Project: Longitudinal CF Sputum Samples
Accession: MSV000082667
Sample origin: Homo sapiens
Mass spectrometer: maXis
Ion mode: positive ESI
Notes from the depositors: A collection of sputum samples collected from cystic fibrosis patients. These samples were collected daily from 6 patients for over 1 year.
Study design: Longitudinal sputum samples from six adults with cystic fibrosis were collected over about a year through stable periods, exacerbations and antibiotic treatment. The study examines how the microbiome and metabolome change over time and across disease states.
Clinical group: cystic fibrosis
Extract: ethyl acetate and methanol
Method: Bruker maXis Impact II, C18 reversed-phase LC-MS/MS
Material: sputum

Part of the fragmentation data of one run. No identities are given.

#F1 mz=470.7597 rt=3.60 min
447.261 14;
446.259 40;
429.254 8;
349.206 8;
282.143 13;
264.132 9;
261.160 11;
248.158 12;
233.163 60;
231.163 9;
225.110 7;
215.135 12;
207.108 12;
201.124 8;
136.073 9;
129.099 10;
121.080 7;
120.077 100

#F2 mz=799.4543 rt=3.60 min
614.358 33;
613.352 100;
595.345 22;
585.351 10;
514.285 18;
513.308 22;
512.309 38;
500.271 23;
482.259 11;
401.202 16;
400.223 24;
399.223 88;
383.232 13;
300.151 62;
288.152 17;
215.137 10;
187.105 41;
187.068 10

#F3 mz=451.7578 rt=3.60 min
449.236 25;
417.194 15;
384.201 27;
379.178 14;
343.147 15;
318.139 16;
258.108 16;
254.157 21;
230.150 20;
230.073 16;
213.086 15;
195.115 19;
173.126 100;
159.088 24;
129.096 27;
120.075 23;
110.069 24;
86.092 26

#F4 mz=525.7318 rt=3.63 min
520.283 28;
517.220 48;
461.199 27;
460.193 33;
362.097 31;
301.127 33;
274.138 22;
273.132 100;
260.194 49;
256.103 26;
245.072 25;
240.133 38;
239.081 21;
229.112 26;
201.120 26;
199.085 53;
159.089 35;
129.096 63

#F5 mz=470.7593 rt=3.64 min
447.259 18;
446.259 87;
428.254 11;
359.191 8;
349.207 14;
282.145 15;
261.158 11;
248.160 28;
234.164 8;
233.164 66;
215.136 10;
207.107 10;
199.103 8;
181.095 10;
171.108 12;
129.100 8;
121.080 13;
120.076 100

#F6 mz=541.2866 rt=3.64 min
528.245 18;
445.207 10;
438.218 10;
435.201 24;
389.695 17;
304.159 8;
298.139 18;
287.177 13;
286.175 100;
251.150 34;
223.155 21;
189.120 7;
169.093 47;
159.087 22;
141.098 15;
120.077 20;
118.084 8;
110.066 11

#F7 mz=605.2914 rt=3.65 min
263.137 100;
236.107 12;
231.039 12;
230.075 42;
229.116 18;
227.167 17;
215.136 17;
213.047 22;
203.137 17;
202.078 25;
201.120 27;
195.034 12;
187.082 12;
185.052 16;
173.124 17;
136.072 21;
129.097 18;
86.092 12

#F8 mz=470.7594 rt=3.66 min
447.264 10;
446.259 77;
428.249 12;
359.191 7;
349.204 6;
300.152 7;
282.141 10;
261.158 11;
248.159 28;
234.165 10;
233.162 58;
230.146 6;
207.110 11;
199.107 8;
147.109 9;
129.098 6;
121.079 7;
120.076 100

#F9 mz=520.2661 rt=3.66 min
379.206 23;
351.212 19;
343.159 18;
288.135 16;
286.143 22;
260.085 24;
237.119 36;
221.125 16;
209.100 35;
203.063 100;
181.103 21;
175.067 63;
157.058 73;
131.077 23;
129.097 40;
120.076 70;
110.066 29;
86.090 16

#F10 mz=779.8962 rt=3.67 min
779.894 100;
778.386 5;
777.469 3;
771.391 3;
765.308 4;
753.108 4;
661.827 3;
628.807 3;
559.335 3;
523.280 3;
505.253 3;
504.242 5;
415.229 5;
279.132 7;
231.116 4;
226.115 4;
187.107 3;
101.067 3

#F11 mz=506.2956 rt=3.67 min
341.220 12;
270.178 53;
242.149 20;
237.122 18;
214.162 16;
213.156 45;
201.123 14;
191.114 8;
186.170 8;
185.162 100;
185.091 9;
171.109 26;
166.082 58;
136.068 11;
120.076 27;
112.082 8;
101.066 16;
86.092 18

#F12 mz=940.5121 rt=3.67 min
940.515 100;
938.424 8;
937.929 8;
859.331 10;
814.834 7;
741.352 13;
700.342 7;
680.350 7;
593.311 9;
591.245 6;
588.315 7;
474.240 6;
448.266 7;
446.256 17;
416.217 9;
366.146 6;
296.132 8;
279.100 7

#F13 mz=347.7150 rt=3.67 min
344.170 47;
316.183 10;
302.162 15;
299.150 12;
252.153 12;
251.149 100;
250.162 16;
224.149 12;
223.151 75;
206.125 12;
178.132 19;
176.108 13;
166.058 12;
136.074 19;
136.054 8;
120.077 16;
110.066 30;
86.090 21

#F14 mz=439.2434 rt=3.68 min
390.168 15;
375.206 12;
266.144 12;
262.115 14;
260.193 14;
243.109 19;
229.115 14;
227.119 12;
215.137 18;
202.122 22;
201.120 100;
185.166 12;
183.146 15;
183.111 16;
173.121 13;
141.097 19;
129.100 13;
120.077 34

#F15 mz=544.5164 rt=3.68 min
488.278 13;
439.730 13;
436.206 12;
435.203 100;
417.242 12;
329.159 14;
306.157 29;
304.157 15;
201.082 21;
175.118 11;
159.089 39;
157.132 12;
143.078 11;
136.071 32;
120.078 13;
110.067 17;
102.050 26;
86.089 31

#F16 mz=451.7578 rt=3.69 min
417.245 21;
401.228 15;
351.694 18;
302.168 12;
288.195 8;
254.159 22;
237.133 14;
230.074 13;
202.076 8;
201.120 14;
184.066 7;
174.129 11;
173.126 100;
136.072 9;
129.099 10;
120.077 14;
118.081 7;
86.092 12

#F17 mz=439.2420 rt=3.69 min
407.265 8;
390.173 8;
372.163 11;
345.152 8;
262.120 7;
260.190 17;
243.104 12;
229.113 11;
225.102 7;
215.137 13;
201.121 100;
173.124 11;
166.081 7;
147.111 8;
129.097 8;
120.077 23;
116.063 7;
86.092 9

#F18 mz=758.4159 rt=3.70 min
758.405 23;
750.721 8;
749.434 7;
667.365 6;
665.857 11;
665.365 22;
614.847 12;
558.300 7;
539.264 5;
401.238 7;
289.148 6;
288.152 44;
254.059 6;
213.158 21;
188.111 12;
187.138 7;
187.104 100;
185.159 9

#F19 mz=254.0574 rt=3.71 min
160.081 3;
159.075 2;
156.009 12;
147.075 14;
146.068 11;
145.057 3;
144.049 3;
134.076 2;
119.053 5;
110.134 3;
110.055 3;
109.043 7;
108.062 6;
108.039 100;
99.052 9;
93.052 16;
92.045 51;
80.044 20

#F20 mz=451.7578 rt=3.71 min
417.242 16;
401.229 17;
373.231 9;
351.699 16;
302.171 13;
254.158 22;
237.135 11;
230.076 21;
202.079 17;
201.122 17;
185.093 7;
185.050 8;
184.068 7;
174.129 12;
173.125 100;
128.102 7;
120.075 12;
86.090 8

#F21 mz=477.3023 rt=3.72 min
475.250 23;
468.238 24;
397.205 30;
337.676 22;
308.171 17;
307.685 17;
285.140 19;
284.123 59;
276.040 17;
249.114 18;
227.175 100;
218.145 23;
217.076 23;
215.140 18;
199.177 74;
173.089 19;
157.135 17;
120.075 37

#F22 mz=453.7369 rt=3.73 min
451.229 36;
417.248 25;
401.230 19;
302.169 13;
288.202 12;
281.110 11;
271.173 13;
254.160 32;
237.135 19;
230.074 34;
202.080 20;
201.120 20;
185.096 10;
185.052 12;
174.128 16;
173.125 100;
120.076 14;
86.091 15

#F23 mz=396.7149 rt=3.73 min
304.182 10;
304.157 9;
271.173 20;
251.111 10;
249.120 14;
209.091 10;
202.124 10;
201.121 100;
187.083 9;
184.090 7;
175.117 11;
166.085 17;
159.114 8;
156.104 7;
141.099 7;
136.073 7;
120.077 38;
86.089 15

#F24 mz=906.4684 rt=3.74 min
906.468 100;
904.522 17;
903.517 44;
902.510 33;
882.871 8;
843.387 8;
780.899 7;
771.380 8;
686.642 7;
677.394 7;
601.278 6;
588.335 10;
446.220 7;
402.215 6;
383.225 6;
297.185 7;
243.130 8;
155.075 6

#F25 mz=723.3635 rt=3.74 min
723.368 48;
721.388 12;
721.337 15;
717.700 23;
717.358 13;
717.032 22;
583.308 18;
558.242 15;
430.216 13;
429.196 17;
355.154 13;
316.123 16;
300.192 12;
244.138 13;
229.155 48;
213.159 78;
186.169 16;
185.162 100

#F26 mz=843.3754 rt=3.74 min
843.380 100;
841.667 8;
840.915 9;
838.582 10;
836.333 8;
827.375 14;
826.367 8;
782.385 8;
765.904 9;
641.287 9;
583.319 8;
459.250 15;
415.270 7;
415.231 21;
412.161 8;
382.658 8;
229.118 7;
132.101 12

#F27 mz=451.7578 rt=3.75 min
449.239 5;
402.229 3;
401.228 16;
384.201 8;
373.235 7;
352.202 4;
351.698 10;
342.695 3;
302.169 10;
293.159 5;
254.159 24;
237.132 13;
201.120 10;
185.099 7;
174.128 11;
173.125 100;
118.083 3;
86.092 5

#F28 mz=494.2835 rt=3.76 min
471.269 44;
408.235 19;
372.207 21;
300.164 17;
286.182 32;
214.114 27;
200.137 22;
186.122 21;
185.122 16;
173.123 17;
173.091 100;
159.085 29;
157.132 27;
145.093 74;
130.061 21;
129.098 34;
110.067 16;
101.066 16

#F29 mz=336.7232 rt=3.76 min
328.219 18;
327.214 29;
299.218 100;
262.116 9;
240.175 9;
231.159 12;
227.091 8;
214.130 37;
210.167 8;
197.103 24;
188.070 8;
169.106 28;
164.917 8;
159.088 9;
155.079 16;
120.077 15;
112.084 20;
86.092 29

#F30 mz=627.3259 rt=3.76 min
627.322 51;
625.355 14;
624.329 17;
544.944 14;
542.784 13;
445.205 32;
409.214 24;
300.153 12;
298.143 20;
294.179 26;
263.138 25;
252.158 14;
251.147 100;
230.119 14;
229.150 27;
223.153 84;
173.128 56;
129.098 19
